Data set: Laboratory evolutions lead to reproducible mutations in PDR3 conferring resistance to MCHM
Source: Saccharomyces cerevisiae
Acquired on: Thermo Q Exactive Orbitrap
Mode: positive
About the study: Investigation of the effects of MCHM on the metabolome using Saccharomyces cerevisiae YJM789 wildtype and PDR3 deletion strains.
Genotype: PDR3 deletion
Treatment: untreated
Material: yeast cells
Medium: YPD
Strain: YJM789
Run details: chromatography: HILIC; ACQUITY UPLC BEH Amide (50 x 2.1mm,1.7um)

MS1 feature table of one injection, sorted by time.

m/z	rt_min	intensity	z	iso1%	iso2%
138.115	1.23	1.4e5	-	-	-
136.112	1.23	1.4e5	-	-	-
241.101	1.23	1.1e5	-	-	-
120.102	1.23	9.5e4	-	-	-
182.082	1.24	5.4e5	-	-	-
125.071	1.24	4.0e5	-	-	-
155.154	1.24	1.4e5	-	-	-
117.139	1.24	1.4e5	-	-	-
318.279	1.24	1.4e5	-	-	-
132.003	1.24	1.3e5	-	-	-
285.335	1.24	1.3e5	-	-	-
118.066	1.25	1.9e6	-	-	-
93.071	1.25	8.6e5	-	-	-
103.055	1.25	8.4e5	-	-	-
144.081	1.25	8.1e5	-	-	-
91.055	1.25	4.9e5	-	-	-
145.170	1.25	4.7e5	-	-	-
216.098	1.25	4.0e5	-	-	-
90.977	1.25	3.5e5	-	-	-
252.109	1.25	3.4e5	-	-	-
357.240	1.25	2.8e5	-	-	-
122.925	1.25	2.8e5	-	-	-
77.039	1.25	2.8e5	-	-	-
102.103	1.25	2.6e5	-	-	-
106.951	1.25	1.9e5	-	-	-
198.160	1.25	1.8e5	-	-	-
401.266	1.25	1.8e5	-	-	-
199.181	1.25	1.6e5	-	-	-
80.994	1.25	1.4e5	-	-	-
65.039	1.25	1.4e5	-	-	-
157.109	1.25	1.4e5	-	-	-
409.183	1.25	1.2e5	-	-	-
365.157	1.25	1.2e5	-	-	-
199.108	1.25	1.1e5	-	-	-
512.415	1.25	8.8e4	-	-	-
169.076	1.27	1.9e6	1	14	10
118.123	1.27	9.0e5	-	-	-
179.118	1.27	6.7e5	-	-	-
279.171	1.27	6.3e5	-	-	-
150.078	1.27	3.6e5	-	-	-
130.092	1.27	2.0e5	-	-	-
235.170	1.27	1.8e5	-	-	-
111.092	1.27	1.5e5	-	-	-
375.238	1.27	1.3e5	-	-	-
57.071	1.27	9.1e4	-	-	-
191.978	1.27	7.7e4	-	-	-
60.057	1.28	1.1e6	-	-	-
274.104	1.28	8.4e5	-	-	-
167.155	1.28	5.3e5	-	-	-
302.098	1.28	3.6e5	-	-	-
340.261	1.28	3.2e5	-	-	-
307.123	1.28	1.7e5	-	-	-
185.165	1.28	1.4e5	-	-	-
233.079	1.28	1.4e5	-	-	-
155.129	1.28	1.2e5	-	-	-
131.053	1.28	8.8e4	-	-	-
126.055	1.29	1.0e6	-	-	-
149.071	1.29	3.7e5	-	-	-
83.072	1.29	2.8e5	-	-	-
305.136	1.29	2.6e5	-	-	-
391.284	1.29	2.4e5	-	-	-
492.207	1.29	2.1e5	-	-	-
262.038	1.29	1.8e5	-	-	-
255.170	1.29	1.6e5	-	-	-
360.290	1.29	1.5e5	-	-	-
75.094	1.29	1.4e5	-	-	-
193.134	1.29	1.4e5	-	-	-
116.144	1.29	1.3e5	-	-	-
212.103	1.29	1.2e5	-	-	-
544.302	1.29	1.1e5	-	-	-
258.900	1.29	1.1e5	-	-	-
88.040	1.29	8.0e4	-	-	-
136.048	1.31	1.3e6	-	-	-
171.186	1.31	1.3e6	1	11	-
470.225	1.31	1.1e6	-	-	-
131.095	1.31	4.7e5	-	-	-
113.091	1.31	3.5e5	-	-	-
83.039	1.31	1.7e5	-	-	-
114.055	1.31	1.5e5	-	-	-
160.097	1.31	1.2e5	-	-	-
141.091	1.31	9.8e4	-	-	-
262.173	1.31	9.3e4	-	-	-
119.126	1.31	8.0e4	-	-	-
100.113	1.32	1.4e6	-	-	-
371.156	1.32	1.0e6	-	-	-
262.098	1.32	5.2e5	-	-	-
393.138	1.32	2.7e5	-	-	-
326.208	1.32	1.7e5	-	-	-
102.056	1.32	1.6e5	-	-	-
183.102	1.32	8.3e4	-	-	-
127.098	1.33	7.1e5	-	-	-
145.076	1.33	6.3e5	-	-	-
115.076	1.33	3.9e5	-	-	-
145.109	1.33	3.8e5	-	-	-
194.118	1.33	3.4e5	-	-	-
84.045	1.33	1.8e5	-	-	-
302.150	1.33	1.7e5	-	-	-
275.258	1.33	1.4e5	-	-	-
98.097	1.33	7.9e4	-	-	-
163.123	1.33	7.5e4	-	-	-
58.066	1.35	1.4e6	-	-	-
307.033	1.35	5.4e5	-	-	-
110.522	1.35	4.8e5	-	-	-
302.171	1.35	4.7e5	-	-	-
98.985	1.35	4.5e5	-	-	-
126.067	1.35	3.0e5	-	-	-
395.203	1.35	2.9e5	-	-	-
180.539	1.35	2.6e5	-	-	-
181.038	1.35	1.3e5	-	-	-
226.082	1.35	1.2e5	-	-	-
173.092	1.35	1.0e5	-	-	-
263.139	1.36	1.8e6	-	-	-
130.050	1.36	1.2e6	-	-	-
204.087	1.36	8.8e5	-	-	-
140.011	1.36	5.5e5	-	-	-
381.187	1.36	4.4e5	-	-	-
289.140	1.36	2.8e5	-	-	-
213.149	1.36	2.4e5	-	-	-
85.068	1.36	2.1e5	-	-	-
183.087	1.36	2.1e5	-	-	-
160.026	1.36	1.5e5	-	-	-
185.989	1.36	1.0e5	-	-	-
272.160	1.36	9.8e4	-	-	-
279.171	1.37	9.4e5	-	-	-
244.177	1.37	4.7e5	-	-	-
83.072	1.37	4.1e5	-	-	-
83.066	1.37	3.0e5	-	-	-
61.049	1.37	2.0e5	-	-	-
59.074	1.39	1.9e6	-	-	-
319.060	1.39	1.1e6	-	-	-
56.050	1.39	7.8e5	-	-	-
219.207	1.39	6.9e5	-	-	-
177.135	1.39	5.4e5	-	-	-
245.161	1.39	3.0e5	-	-	-
221.186	1.39	2.7e5	-	-	-
191.151	1.39	2.5e5	-	-	-
84.058	1.40	1.9e6	1	6	-
229.166	1.40	1.6e6	1	11	-
274.140	1.40	4.1e5	-	-	-
248.174	1.40	3.7e5	-	-	-
97.077	1.40	3.6e5	-	-	-
155.082	1.40	3.6e5	-	-	-
232.143	1.40	3.5e5	-	-	-
243.102	1.40	2.1e5	-	-	-
306.081	1.41	1.5e6	-	-	-
322.055	1.41	7.5e5	-	-	-
267.146	1.41	6.0e5	-	-	-
318.182	1.41	5.9e5	-	-	-
158.060	1.41	4.4e5	-	-	-
190.108	1.41	4.3e5	-	-	-
85.029	1.41	4.2e5	-	-	-
342.239	1.41	3.9e5	-	-	-
120.066	1.41	1.6e5	-	-	-
179.539	1.41	1.4e5	-	-	-
195.993	1.41	8.4e4	-	-	-
144.066	1.43	1.9e6	-	-	-
499.215	1.43	1.9e6	-	-	-
145.050	1.43	6.2e5	-	-	-
219.077	1.43	4.9e5	-	-	-
125.082	1.43	3.6e5	-	-	-
127.039	1.43	3.3e5	-	-	-
253.127	1.44	4.7e5	-	-	-
304.166	1.44	3.9e5	-	-	-
243.157	1.45	1.7e6	-	-	-
107.050	1.45	1.6e6	-	-	-
77.039	1.45	1.4e6	-	-	-
91.055	1.45	1.4e6	-	-	-
86.072	1.45	1.3e6	-	-	-
351.177	1.45	1.1e6	-	-	-
57.022	1.45	1.1e6	-	-	-
75.032	1.45	1.1e6	-	-	-
249.107	1.45	9.6e5	-	-	-
328.223	1.45	9.0e5	-	-	-
55.055	1.45	8.2e5	-	-	-
175.087	1.45	8.0e5	-	-	-
177.075	1.45	5.3e5	-	-	-
74.024	1.45	5.2e5	-	-	-
73.029	1.45	4.0e5	-	-	-
743.211	1.45	3.6e5	-	-	-
55.019	1.45	3.5e5	-	-	-
148.097	1.47	1.8e6	-	-	-
69.071	1.47	1.3e6	-	-	-
167.049	1.47	1.2e6	-	-	-
185.960	1.47	5.9e5	-	-	-
156.077	1.47	5.0e5	-	-	-
244.130	1.47	3.5e5	-	-	-
87.094	1.47	3.1e5	-	-	-
111.523	1.47	2.6e5	-	-	-
91.381	1.47	1.8e5	-	-	-
132.080	1.48	2.0e6	-	-	-
74.061	1.48	1.8e6	-	-	-
190.013	1.48	1.8e6	-	-	-
146.060	1.48	1.4e6	-	-	-
174.039	1.48	8.6e5	-	-	-
342.214	1.48	6.3e5	-	-	-
74.096	1.48	2.4e5	-	-	-
140.082	1.49	1.6e6	-	-	-
182.985	1.49	1.5e6	-	-	-
200.069	1.49	7.8e5	-	-	-
130.065	1.49	6.8e5	-	-	-
